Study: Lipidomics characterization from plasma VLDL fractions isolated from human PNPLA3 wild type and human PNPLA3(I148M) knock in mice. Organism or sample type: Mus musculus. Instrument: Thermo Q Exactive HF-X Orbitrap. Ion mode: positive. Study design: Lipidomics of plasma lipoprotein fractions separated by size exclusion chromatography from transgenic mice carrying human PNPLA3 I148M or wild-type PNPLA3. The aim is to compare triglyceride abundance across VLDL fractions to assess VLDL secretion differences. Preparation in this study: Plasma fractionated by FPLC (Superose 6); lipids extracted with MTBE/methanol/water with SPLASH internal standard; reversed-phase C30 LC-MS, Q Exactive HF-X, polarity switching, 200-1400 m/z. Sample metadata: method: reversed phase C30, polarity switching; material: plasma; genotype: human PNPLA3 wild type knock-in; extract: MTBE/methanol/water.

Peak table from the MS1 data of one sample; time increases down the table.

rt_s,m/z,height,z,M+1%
1008,233.1536,1.2e5,-,-
1008,267.1930,1.2e5,-,-
1008,476.3067,1.1e5,-,-
1008,311.1447,1.1e5,-,-
1008,337.1981,1.1e5,-,-
1008,714.6594,9.9e4,-,-
1009,248.1241,1.7e5,-,-
1009,343.2456,1.4e5,-,-
1009,228.1168,1.3e5,-,-
1009,256.0869,1.2e5,-,-
1009,266.2226,1.0e5,-,-
1010,421.3519,1.6e5,-,-
1010,333.2396,1.3e5,-,-
1010,321.2641,1.2e5,-,-
1010,254.1692,1.2e5,-,-
1010,726.4626,1.1e5,-,-
1011,343.0447,1.5e5,-,-
1011,409.2549,1.4e5,-,-
1011,264.1811,1.2e5,-,-
1011,217.1197,1.2e5,-,-
1011,759.6741,1.1e5,-,-
1011,341.2298,1.0e5,-,-
1012,277.2020,1.3e5,-,-
1012,204.1238,1.1e5,-,-
1013,295.2127,1.4e5,-,-
1014,381.1494,1.7e5,-,-
1014,241.0696,1.3e5,-,-
1014,335.2190,1.3e5,-,-
1014,220.9346,1.2e5,-,-
1014,265.1773,1.2e5,-,-
1014,601.4724,1.1e5,-,-
1014,576.5151,9.9e4,-,-
1015,257.1359,1.9e5,-,-
1015,531.5250,1.4e5,-,-
1015,209.1648,1.3e5,-,-
1015,210.0985,1.1e5,-,-
1016,578.5710,2.3e5,-,-
1016,201.1234,1.1e5,-,-
1017,258.1560,1.5e5,-,-
1017,272.9697,1.3e5,-,-
1017,340.3322,1.2e5,-,-
1018,933.2710,2.6e5,1,77
1018,293.1722,1.7e5,-,-
1018,323.1825,1.6e5,-,-
1018,770.6901,1.4e5,-,-
1018,221.1012,1.3e5,-,-
1018,496.3850,1.2e5,-,-
1018,577.5138,1.2e5,-,-
1018,301.1260,1.0e5,-,-
1019,959.2862,1.9e5,1,82
1019,343.2243,1.5e5,-,-
1019,331.2090,1.5e5,-,-
1019,297.1670,1.4e5,-,-
1019,679.6350,1.3e5,-,-
1019,271.1764,1.3e5,-,-
1019,251.2230,1.2e5,-,-
1019,517.5098,1.0e5,-,-
1020,203.1503,1.4e5,-,-
1020,224.9094,1.3e5,-,-
1020,364.3054,1.3e5,-,-
1021,366.1393,1.4e5,-,-
1021,328.2845,1.1e5,-,-
1021,368.3158,9.9e4,-,-
1022,747.5234,1.4e5,-,-
1022,215.1755,1.4e5,-,-
1022,279.1576,1.3e5,-,-
1022,407.3347,1.3e5,-,-
1022,286.2377,1.0e5,-,-
1023,392.2878,1.4e5,-,-
1023,240.1530,1.3e5,-,-
1023,716.5523,1.2e5,-,-
1023,353.2297,1.1e5,-,-
1023,263.1493,1.1e5,-,-
1024,257.1722,1.8e5,-,-
1024,218.1081,1.4e5,-,-
1025,295.2127,1.4e5,-,-
1026,243.0193,1.7e5,-,-
1026,843.7655,1.3e5,-,-
1026,265.1323,1.2e5,-,-
1027,729.6885,3.7e5,-,-
1027,713.6625,3.1e5,-,-
1027,728.6784,1.5e5,-,-
1027,251.1253,1.4e5,-,-
1027,216.1457,1.3e5,-,-
1028,961.8312,3.9e5,1,75
1028,558.4884,3.5e5,1,51
1028,754.6953,1.8e5,-,-
1028,508.4915,1.8e5,-,-
1028,919.8815,1.6e5,-,-
1028,557.4460,1.5e5,-,-
1028,321.2642,1.1e5,-,-
1029,563.4437,3.9e5,1,42
1029,295.2243,1.3e5,-,-
1029,737.7250,1.2e5,-,-
1030,549.4842,2.7e5,-,-
1030,730.6875,2.1e5,-,-
1030,647.6273,1.5e5,-,-
1030,210.0985,1.4e5,-,-
1030,667.6630,1.3e5,-,-
1030,365.1923,1.2e5,-,-
